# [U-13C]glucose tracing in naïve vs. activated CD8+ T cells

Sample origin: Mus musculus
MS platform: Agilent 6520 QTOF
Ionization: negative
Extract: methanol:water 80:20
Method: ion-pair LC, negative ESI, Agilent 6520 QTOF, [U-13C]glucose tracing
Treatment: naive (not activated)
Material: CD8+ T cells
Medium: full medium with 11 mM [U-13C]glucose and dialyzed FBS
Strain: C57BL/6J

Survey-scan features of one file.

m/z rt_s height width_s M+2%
248.971 42 5.7e3 10 -
325.189 52 4.5e3 32 7
248.967 70 7.7e3 22 -
226.988 79 4.8e3 80 -
433.148 79 5.4e3 2 -
248.970 84 7.6e3 13 -
149.994 86 1.5e4 10 -
388.162 88 3.6e4 2 5
149.995 91 1.2e4 3 -
248.973 93 4.8e3 5 -
134.866 93 8.0e3 3 -
132.867 93 6.8e3 3 -
253.147 96 3.8e3 2 -
296.987 98 1.5e4 3 -
182.990 98 6.3e3 9 -
121.029 98 5.1e3 2 -
355.014 98 3.6e3 12 -
129.055 100 3.3e4 1 -
179.071 100 9.5e3 1 -
291.010 100 5.1e3 5 -
309.004 100 4.1e3 3 -
226.994 100 7.6e3 2 -
226.994 104 7.0e3 7 -
137.024 104 1.6e4 1 -
176.999 104 9.0e3 2 -
144.993 104 7.1e3 1 -
209.006 104 5.4e3 4 -
225.016 104 5.0e3 2 -
185.082 105 5.5e3 2 -
193.051 105 4.0e3 2 -
195.812 107 4.5e3 5 -
127.001 107 3.6e3 3 -
197.809 107 6.1e3 5 -
209.044 108 3.8e3 2 -
180.981 109 4.1e3 2 -
68.995 109 1.1e5 19 -
143.035 110 5.1e3 1 -
165.020 110 1.5e4 1 -
289.105 110 2.6e4 1 -
100.933 110 6.4e3 6 -
149.995 111 1.4e5 2 -
192.050 111 6.3e4 1 -
333.096 111 5.2e4 1 7
268.992 111 5.7e3 2 -
106.004 111 5.0e3 2 -
260.996 111 3.7e3 2 -
315.010 111 1.1e4 2 -
103.039 111 7.0e3 1 -
351.003 111 6.3e3 2 -
389.010 111 5.0e3 2 -
375.001 111 5.0e3 1 -
343.002 111 4.6e3 2 -
419.006 111 4.6e3 2 -
421.013 111 4.0e3 2 -
371.007 111 3.8e3 2 -
489.015 111 3.6e3 2 -
242.989 111 9.1e3 1 -
275.000 111 6.5e3 1 -
218.991 111 6.5e3 2 -
369.004 111 6.4e3 2 -
357.008 111 6.0e3 1 -
377.003 111 6.0e3 2 -
391.007 111 5.4e3 2 -
409.007 111 5.4e3 1 -
401.007 111 5.4e3 2 -
407.008 111 5.2e3 2 -
423.011 111 5.1e3 2 -
373.006 111 5.0e3 1 -
383.011 111 4.9e3 2 -
387.004 111 4.9e3 1 -
405.009 111 4.6e3 2 -
395.008 111 4.5e3 2 -
441.012 111 4.4e3 1 -
403.011 111 4.4e3 2 -
353.003 111 4.4e3 1 -
417.010 111 4.3e3 2 -
439.010 111 4.2e3 2 -
445.015 111 4.2e3 1 -
433.014 111 4.1e3 2 -
465.017 111 4.1e3 1 -
397.009 111 4.1e3 2 -
461.017 111 4.1e3 1 -
437.011 111 4.0e3 2 -
455.014 111 4.0e3 2 -
473.014 111 4.0e3 1 -
459.017 111 3.9e3 2 -
385.006 111 3.9e3 2 -
379.009 111 3.9e3 1 -
477.018 111 3.8e3 1 -
329.003 111 3.8e3 2 -
467.012 111 3.7e3 2 -
491.017 111 3.7e3 2 -
429.012 111 3.7e3 2 -
427.012 111 3.7e3 1 -
515.018 111 3.6e3 2 -
359.004 111 9.0e3 1 -
341.006 111 7.8e3 2 -
304.997 111 6.1e3 1 -
262.996 111 6.0e3 1 -
531.003 111 5.9e3 1 -
